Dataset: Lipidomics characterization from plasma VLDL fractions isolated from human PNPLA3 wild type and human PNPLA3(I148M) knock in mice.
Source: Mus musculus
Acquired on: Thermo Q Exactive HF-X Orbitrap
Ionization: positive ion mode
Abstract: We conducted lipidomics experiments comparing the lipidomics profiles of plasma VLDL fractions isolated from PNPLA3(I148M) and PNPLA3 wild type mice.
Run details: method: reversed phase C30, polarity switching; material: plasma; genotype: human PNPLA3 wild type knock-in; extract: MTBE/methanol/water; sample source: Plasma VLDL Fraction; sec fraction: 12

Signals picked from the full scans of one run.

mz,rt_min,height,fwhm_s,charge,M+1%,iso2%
691.6735,21.07,5.7e5,5,1,51,-
996.8435,21.09,5.6e5,11,-,-,-
924.8022,21.10,1.1e7,14,1,66,-
929.7578,21.10,1.7e6,7,1,59,20
912.8022,21.10,6.1e5,6,1,47,-
903.7421,21.12,2.6e6,5,1,59,-
898.7868,21.13,1.9e7,7,1,61,-
969.8246,21.13,1.3e6,7,1,67,-
872.7713,21.16,5.0e6,6,1,54,-
950.8164,21.16,3.0e6,16,1,64,28
789.6833,21.16,1.3e6,311,1,55,-
829.7991,21.19,3.0e8,5,1,55,17
828.7931,21.19,2.1e7,5,-,-,-
900.8364,21.19,1.9e7,3,1,61,14
834.7539,21.19,1.7e7,6,1,55,19
207.4449,21.19,2.9e6,5,2,18,-
872.8418,21.19,2.4e6,5,1,40,-
207.4512,21.19,2.2e6,6,2,14,-
885.8243,21.19,1.9e6,5,1,48,-
856.8092,21.19,1.8e6,4,1,60,21
207.6957,21.19,1.8e6,5,-,-,-
882.8252,21.19,1.6e6,5,1,60,-
833.7471,21.19,1.3e6,6,-,-,-
986.9079,21.19,1.2e6,6,1,69,-
773.6886,21.19,1.1e6,304,-,-,-
896.8405,21.19,1.0e6,6,-,-,-
897.8408,21.19,1.0e6,5,1,52,-
570.5470,21.20,4.7e6,6,1,43,10
523.4718,21.20,1.7e6,6,1,45,-
850.7278,21.20,1.5e6,6,1,76,23
871.8455,21.20,1.3e6,6,-,-,-
207.7019,21.20,1.2e6,5,-,-,-
899.8317,21.20,1.1e6,6,-,-,-
246.1278,21.20,5.4e5,268,-,-,-
827.7867,21.20,5.3e5,4,-,-,-
498.4003,21.20,5.0e5,53,-,-,-
268.0143,21.22,6.4e5,508,-,-,-
229.1547,21.22,5.8e5,66,-,-,-
971.8394,21.23,7.1e6,6,1,74,28
968.8431,21.23,5.8e5,4,-,-,-
900.8011,21.25,1.0e8,6,1,63,22
822.7552,21.25,5.0e6,6,1,53,17
905.7575,21.25,4.9e6,5,1,68,26
225.1953,21.25,1.1e6,6,-,-,-
953.8276,21.25,8.5e5,7,1,67,-
225.2023,21.25,7.5e5,8,-,-,-
225.4462,21.25,7.1e5,6,-,-,-
683.6574,21.25,5.7e5,146,-,-,-
967.8407,21.25,5.7e5,5,-,-,-
231.1088,21.26,3.8e6,503,-,-,-
956.8285,21.26,6.3e5,5,-,-,-
225.4527,21.26,5.4e5,6,-,-,-
439.3825,21.26,5.2e5,433,-,-,-
874.7868,21.28,3.2e8,6,1,62,19
945.8237,21.28,2.1e7,6,1,66,23
218.6983,21.28,2.9e6,5,2,18,-
218.6915,21.28,2.8e6,6,-,-,-
917.8300,21.28,1.9e6,6,1,49,-
941.8302,21.28,1.8e6,5,1,88,57
601.5183,21.28,1.8e6,6,1,41,-
218.9490,21.28,1.8e6,4,-,-,-
218.9422,21.28,1.7e6,6,-,-,-
895.7155,21.28,1.7e6,7,1,60,-
575.5037,21.28,1.5e6,6,1,56,-
929.8250,21.28,1.5e6,7,-,-,-
577.5179,21.28,1.2e6,6,1,43,-
1031.8988,21.28,1.2e6,6,1,61,-
916.8334,21.28,1.0e6,6,-,-,-
224.7799,21.28,6.1e5,11,-,-,-
963.9066,21.28,5.9e5,11,-,-,-
930.8126,21.29,1.5e6,6,1,61,-
915.8152,21.29,5.7e5,7,-,-,-
976.8521,21.29,5.6e5,5,-,-,-
995.7964,21.29,4.9e5,5,-,-,-
879.7416,21.31,1.4e7,7,1,64,21
745.6564,21.31,6.8e5,48,-,-,-
796.7399,21.31,5.7e5,6,-,-,-
774.6921,21.31,4.8e5,251,-,-,-
848.7711,21.32,4.5e7,5,1,58,18
926.8173,21.32,8.6e6,6,1,79,33
919.8065,21.32,3.1e6,4,1,60,21
785.6722,21.32,4.9e5,6,-,-,-
853.7264,21.33,3.2e6,6,1,65,22
998.8605,21.33,5.1e5,4,-,-,-
931.7727,21.35,6.9e5,6,-,-,-
976.8339,21.39,5.6e5,6,1,69,-
723.6630,21.42,7.5e5,6,1,57,-
862.7870,21.44,3.3e6,6,1,59,18
952.8324,21.44,1.2e6,13,1,60,23
867.7423,21.44,5.6e5,5,1,58,-
950.8182,21.45,1.8e6,7,1,69,-
914.8183,21.47,9.4e5,6,1,76,-
836.7711,21.48,1.2e6,6,1,49,-
888.8027,21.51,3.3e6,6,1,61,22
924.8024,21.51,1.4e6,6,1,71,-
810.7553,21.53,5.2e5,6,1,50,-
893.7582,21.53,5.1e5,6,1,67,-
907.7729,21.62,4.5e6,5,1,55,20
973.8550,21.62,3.6e6,6,1,67,31
942.8487,21.62,7.0e5,8,-,-,-
931.7740,21.62,4.9e5,6,1,48,-
902.8179,21.63,5.6e7,6,1,62,21
926.8181,21.63,6.8e6,5,1,58,-
723.6607,21.63,8.5e5,6,1,38,-
369.3514,21.63,5.6e5,14,-,-,-
225.6993,21.63,5.1e5,6,-,-,-
245.1244,21.65,4.6e6,605,-,-,-
603.5344,21.65,1.2e6,6,1,46,-
253.1406,21.65,4.8e5,271,-,-,-
876.8025,21.66,1.9e8,5,1,62,20
881.7572,21.66,1.2e7,6,1,58,18
947.8395,21.66,1.2e7,6,1,69,24
900.8022,21.66,3.4e6,6,1,64,-
219.1955,21.66,1.9e6,5,2,21,-
219.2023,21.66,1.4e6,5,2,18,-
219.4463,21.66,1.1e6,5,-,-,-
897.7317,21.66,1.1e6,6,1,65,-
943.8455,21.66,1.0e6,7,1,75,44
919.8464,21.66,9.3e5,6,1,57,-
219.4532,21.66,8.5e5,5,-,-,-
1033.9133,21.66,6.3e5,5,1,79,-
997.8115,21.66,6.2e5,7,1,67,-
918.8476,21.66,6.0e5,5,-,-,-
577.5187,21.67,1.9e6,6,1,37,-
932.8272,21.67,9.2e5,6,1,54,-
928.8330,21.69,9.4e6,6,1,75,25
999.8705,21.69,5.9e5,5,1,66,-
933.7875,21.69,5.1e5,6,1,59,-
850.7868,21.70,3.1e7,6,1,58,18
921.8231,21.70,2.1e6,6,1,69,23
855.7427,21.72,3.0e6,5,1,53,20
1005.8578,21.73,1.2e6,89,-,-,-
824.7711,21.76,4.9e6,5,1,55,16
829.7270,21.76,6.1e5,5,-,-,-
954.8488,21.76,6.0e5,8,1,80,37
916.8337,21.84,7.2e5,13,1,65,-
707.6067,21.85,3.4e6,66,-,-,-
890.8183,21.88,2.2e6,7,1,65,23
944.8649,21.92,1.2e6,7,1,69,22
864.8024,21.92,1.0e6,6,1,60,19
413.2662,21.92,4.8e5,66,-,-,-
285.1308,21.98,9.4e5,88,-,-,-
838.7870,21.98,5.5e5,5,1,60,-
369.3516,22.00,9.3e5,6,1,33,-
690.6192,22.00,5.3e5,6,1,69,-
930.8492,22.03,3.4e6,6,1,63,21
904.8337,22.09,9.8e6,6,1,62,20
956.8648,22.09,1.1e6,6,1,73,27
909.7891,22.09,1.0e6,6,1,65,22
975.8708,22.10,6.4e5,7,1,72,29
928.8335,22.10,5.6e5,6,1,51,-
878.8181,22.15,8.2e6,5,1,58,19
724.6051,22.15,4.9e6,89,-,-,-
708.6100,22.15,1.8e6,66,-,-,-
883.7734,22.15,8.1e5,5,1,65,-
949.8550,22.15,5.5e5,6,1,63,-
376.3186,22.15,5.4e5,66,-,-,-
852.8023,22.21,3.1e6,5,1,55,16
355.2817,22.22,8.6e5,87,-,-,-
310.2352,22.30,6.6e5,64,-,-,-
255.1062,22.36,1.1e6,87,-,-,-
369.3516,22.37,1.5e6,6,1,33,-
666.6192,22.37,7.7e5,5,1,58,28
250.1778,22.40,9.9e5,88,-,-,-
254.0941,22.41,5.4e5,238,-,-,-
862.8233,22.46,5.8e5,5,1,62,-
932.8650,22.47,1.2e6,8,1,69,20
408.3086,22.50,1.4e6,66,-,-,-
253.0907,22.53,5.6e6,400,-,-,-
271.1515,22.53,2.4e6,95,-,-,-
721.5860,22.53,1.0e6,86,1,49,-
704.6356,22.55,2.6e6,86,1,26,-
906.8492,22.55,1.5e6,7,1,60,24
880.8335,22.64,1.4e6,6,1,64,25
725.6085,22.64,1.3e6,87,1,19,-
679.5756,22.64,7.1e5,62,1,51,-
217.1046,22.67,1.3e6,568,-,-,-
275.1234,22.68,5.6e5,66,-,-,-
723.6018,22.70,1.0e7,87,-,-,-
343.1727,22.70,2.0e6,66,-,-,-
327.2505,22.71,2.5e6,88,-,-,-
244.1908,22.78,8.2e5,301,-,-,-
236.1870,22.78,7.2e5,12,-,-,-
718.6471,22.78,6.6e5,44,1,49,-
333.2997,22.78,6.4e5,15,-,-,-
436.3573,22.80,1.3e6,10,1,40,-
380.3371,22.80,8.0e5,503,1,22,-
282.2790,22.80,7.3e5,24,-,-,-
247.2419,22.80,6.8e5,5,-,-,-
864.8381,22.80,5.9e5,6,1,48,-
273.2574,22.80,5.8e5,5,-,-,-
369.3515,22.81,1.6e8,5,1,30,4
675.6783,22.81,3.2e7,5,1,50,12
701.6196,22.81,1.3e7,321,1,51,-
681.6510,22.81,4.3e6,352,1,52,-
422.3415,22.81,4.1e6,8,1,34,5
228.1959,22.81,3.0e6,319,-,-,-
1026.9961,22.81,2.9e6,5,1,80,31
305.2685,22.81,2.5e6,115,1,18,-
674.6721,22.81,2.1e6,6,-,-,-
243.2108,22.81,1.6e6,5,1,21,-
257.2263,22.81,1.3e6,5,1,19,-
746.7151,22.81,1.1e6,6,1,66,-
287.2732,22.81,1.0e6,5,1,21,17
259.2419,22.81,9.3e5,5,1,28,45
386.3777,22.81,9.0e5,6,1,27,-
699.6042,22.81,8.9e5,281,1,50,-
215.1798,22.81,8.3e5,5,-,-,-
680.6342,22.81,7.8e5,7,-,-,-
203.1795,22.81,7.0e5,5,-,-,-
683.6088,22.81,7.0e5,33,1,68,-
233.2264,22.81,6.6e5,5,-,-,-
219.2107,22.81,5.8e5,5,-,-,-
201.1639,22.81,5.3e5,5,-,-,-
217.1950,22.81,5.3e5,5,-,-,-
967.8807,22.81,5.1e5,82,1,85,-
229.1945,22.81,4.8e5,4,-,-,-
685.6247,22.83,6.9e6,231,1,50,-
267.1063,22.83,5.5e6,401,1,12,-
338.3415,22.83,4.0e6,33,1,24,-
391.2839,22.83,2.0e6,8,1,28,-
663.4541,22.83,1.8e6,10,1,55,13
657.5934,22.83,1.3e6,30,1,51,-
311.0451,22.83,1.0e6,444,-,-,-
377.3260,22.83,7.8e5,325,-,-,-
668.6370,22.83,6.6e5,4,1,56,-
474.3905,22.83,6.3e5,69,1,44,-
239.1271,22.83,5.4e5,10,-,-,-
419.3154,22.83,5.0e5,7,-,-,-
322.2950,22.84,3.8e6,33,1,20,-
366.3214,22.84,2.8e6,511,1,25,-
410.3477,22.84,2.1e6,446,-,-,-
438.3790,22.84,1.9e6,690,-,-,-
984.8781,22.84,1.4e6,300,-,-,-
350.3263,22.84,1.3e6,250,1,22,44
680.4805,22.84,1.1e6,10,1,47,-
424.3632,22.84,9.3e5,548,1,35,-
702.6518,22.84,9.3e5,29,-,-,-
666.6593,22.84,7.6e5,206,1,40,-
231.1591,22.84,5.3e5,13,-,-,-
336.3107,22.84,5.1e5,25,-,-,-
394.3506,22.85,1.9e6,459,1,32,-
349.2947,22.85,1.7e6,479,-,-,-
303.1800,22.85,9.5e5,10,-,-,-
226.1802,22.85,8.4e5,219,-,-,-
304.2493,22.85,5.6e5,255,-,-,-
270.2427,22.85,4.9e5,65,-,-,-
336.3257,22.85,4.8e5,41,-,-,-
413.2661,22.96,4.9e5,146,-,-,-
408.3085,22.99,1.4e6,146,-,-,-
250.1777,23.02,1.0e6,146,-,-,-
908.8647,23.12,5.2e5,8,1,78,-
237.0959,23.15,5.2e5,156,-,-,-
376.3186,23.18,5.5e5,144,-,-,-
310.2351,23.19,7.1e5,145,-,-,-
517.2565,23.19,5.3e5,145,1,36,-
343.1727,23.25,2.1e6,148,-,-,-
205.1296,23.54,1.5e6,243,-,-,-
704.6356,23.60,2.6e6,145,-,-,-
281.1355,23.67,5.9e5,265,-,-,-
213.1962,23.76,5.2e5,393,-,-,-
255.1062,23.85,1.1e6,148,-,-,-
285.1308,23.88,1.0e6,151,-,-,-
760.6660,23.95,5.5e5,144,-,-,-
786.6843,23.95,5.4e5,144,-,-,-
1006.8611,24.12,1.1e6,145,-,-,-
721.5860,24.25,1.1e6,145,-,-,-
724.6050,24.33,5.7e6,145,-,-,-
707.6067,24.33,4.1e6,144,-,-,-
739.5722,24.40,4.9e5,144,-,-,-
454.3740,24.46,1.0e6,504,-,-,-
215.0791,24.47,4.8e5,146,-,-,-
722.5894,24.58,6.6e5,144,-,-,-
271.1515,24.59,2.5e6,151,-,-,-
985.8846,24.62,7.1e5,239,-,-,-
725.6084,24.82,1.5e6,145,-,-,-
705.6389,24.84,7.0e5,144,-,-,-
215.1254,24.85,5.0e5,157,-,-,-
341.2661,24.87,4.9e5,149,-,-,-
708.6100,25.09,2.3e6,144,1,26,-
1005.8578,25.09,1.5e6,144,-,-,-
723.6018,25.10,1.2e7,145,-,-,-
703.6315,25.10,6.2e6,146,-,-,-
679.5755,25.10,8.4e5,144,-,-,-
688.6401,25.10,5.9e5,144,1,27,-
234.0973,25.19,8.4e5,247,-,-,-
328.2539,25.20,6.6e5,149,-,-,-
275.1232,25.28,7.3e5,148,-,-,-
327.2504,25.29,3.6e6,148,-,-,-
303.1175,25.29,1.7e6,153,-,-,-
202.1299,25.29,1.5e6,252,-,-,-
415.3032,25.29,5.8e5,13,-,-,-
225.0958,25.30,5.2e6,151,1,8,-
355.2817,25.30,1.2e6,148,-,-,-
239.1115,25.32,1.9e7,8,1,9,-
209.1018,25.32,5.1e6,9,1,7,-
253.1659,25.32,4.3e6,7,1,12,-
217.1047,25.32,1.8e6,153,-,-,-
371.2768,25.32,1.6e6,13,1,18,-
273.1668,25.32,1.5e6,8,-,-,-
208.1194,25.32,1.5e6,13,-,-,-
215.1504,25.32,1.3e6,8,-,-,-
206.1037,25.32,1.3e6,10,-,-,-
255.1564,25.32,9.7e5,34,-,-,-
399.3084,25.32,9.6e5,13,-,-,-
253.1272,25.32,9.1e5,18,-,-,-
213.0870,25.32,7.9e5,6,-,-,-
251.1115,25.32,7.6e5,152,-,-,-
226.1913,25.32,7.3e5,11,-,-,-
231.1452,25.32,6.7e5,10,-,-,-
261.1311,25.32,5.1e5,117,-,-,-
201.1347,25.33,6.4e6,7,1,9,-
203.1139,25.33,6.3e6,11,1,8,-
213.1346,25.33,2.3e6,8,-,-,-
281.1972,25.33,1.1e6,11,-,-,-
267.1815,25.33,1.1e6,11,-,-,-
279.2543,25.33,1.0e6,288,-,-,-
293.2334,25.33,6.7e5,257,-,-,-
311.1441,25.33,6.2e5,8,-,-,-
221.1011,25.33,6.1e5,7,-,-,-
279.1816,25.33,5.9e5,17,-,-,-
277.2385,25.33,5.8e5,13,-,-,-
241.0957,25.33,5.7e5,20,-,-,-
443.3345,25.33,5.3e5,9,-,-,-
361.2327,25.33,4.8e5,8,-,-,-
217.1296,25.35,1.5e7,8,1,10,-
239.1501,25.35,4.6e6,7,1,9,-
353.1544,25.35,1.6e6,6,-,-,-
211.1917,25.35,1.6e6,15,1,16,-
229.1296,25.35,1.6e6,11,-,-,-
255.0854,25.35,1.3e6,8,-,-,-
267.2179,25.35,1.2e6,20,-,-,-
301.1617,25.35,8.0e5,6,-,-,-
265.1659,25.35,7.9e5,8,-,-,-
255.1815,25.35,7.5e5,32,-,-,-
243.1816,25.35,6.5e5,18,-,-,-
430.9139,25.35,6.5e5,6,-,-,-
283.1763,25.35,5.9e5,9,-,-,-
295.2492,25.35,5.8e5,7,-,-,-
269.1972,25.35,5.8e5,21,-,-,-
243.1109,25.35,5.2e5,47,-,-,-
317.1569,25.35,5.0e5,11,-,-,-
225.1347,25.36,8.9e6,5,1,10,-
205.1449,25.36,3.0e6,7,1,12,-
226.9515,25.36,2.9e6,5,-,-,-
315.1774,25.36,2.3e6,7,-,-,-
331.1724,25.36,2.1e6,7,-,-,-
223.1185,25.36,1.9e6,8,-,-,-
227.1502,25.36,1.7e6,10,-,-,-
253.2022,25.36,1.3e6,14,-,-,-
337.1602,25.36,1.2e6,9,-,-,-
285.1669,25.36,1.1e6,10,-,-,-
279.2179,25.36,9.6e5,13,-,-,-
329.1930,25.36,9.0e5,8,-,-,-
294.9389,25.36,8.3e5,6,-,-,-
365.2047,25.36,7.7e5,6,-,-,-
335.2188,25.36,7.1e5,11,-,-,-
265.2023,25.36,6.8e5,15,-,-,-
289.1615,25.36,6.4e5,9,-,-,-
270.1560,25.36,6.2e5,7,-,-,-
260.1353,25.36,5.3e5,11,-,-,-
362.9263,25.36,5.1e5,7,-,-,-
355.2089,25.36,5.1e5,6,-,-,-
211.1554,25.38,4.3e7,6,1,11,-
211.1192,25.38,7.2e6,6,1,9,-
237.1710,25.38,6.9e6,7,1,12,-
223.1554,25.38,4.5e6,13,1,9,-
341.1932,25.38,4.2e6,5,1,14,-
339.1775,25.38,3.5e6,6,1,9,-
209.1399,25.38,3.0e6,8,-,-,-
251.1502,25.38,2.8e6,7,-,-,-
207.1605,25.38,2.6e6,7,1,11,14
325.1617,25.38,2.6e6,6,1,16,-
299.1825,25.38,2.1e6,11,1,9,16
311.1824,25.38,2.1e6,7,-,-,-
251.1866,25.38,2.0e6,8,1,16,-
327.1773,25.38,1.7e6,6,-,-,-
323.1825,25.38,1.7e6,6,-,-,-
345.1882,25.38,1.6e6,7,-,-,-
325.1980,25.38,1.6e6,8,-,-,-
241.1659,25.38,1.3e6,24,-,-,-
254.1612,25.38,1.2e6,8,-,-,-
237.1345,25.38,1.2e6,9,-,-,-
215.1140,25.38,1.1e6,9,-,-,-
323.1453,25.38,9.4e5,7,-,-,-
313.1980,25.38,9.1e5,11,-,-,-
367.1703,25.38,8.7e5,7,-,-,-
268.1403,25.38,8.5e5,7,-,-,-
297.1668,25.38,8.4e5,8,-,-,-
269.1606,25.38,8.1e5,11,-,-,-
249.1710,25.38,7.5e5,10,-,-,-
205.1701,25.38,7.3e5,9,-,-,-
363.2252,25.38,6.8e5,7,-,-,-
427.2417,25.38,6.3e5,7,-,-,-
226.1303,25.38,6.3e5,7,-,-,-
252.1817,25.38,6.1e5,17,-,-,-
283.2128,25.38,6.1e5,14,-,-,-
313.1616,25.38,6.0e5,9,-,-,-
351.2139,25.38,6.0e5,9,-,-,-
367.2088,25.38,5.9e5,7,-,-,-
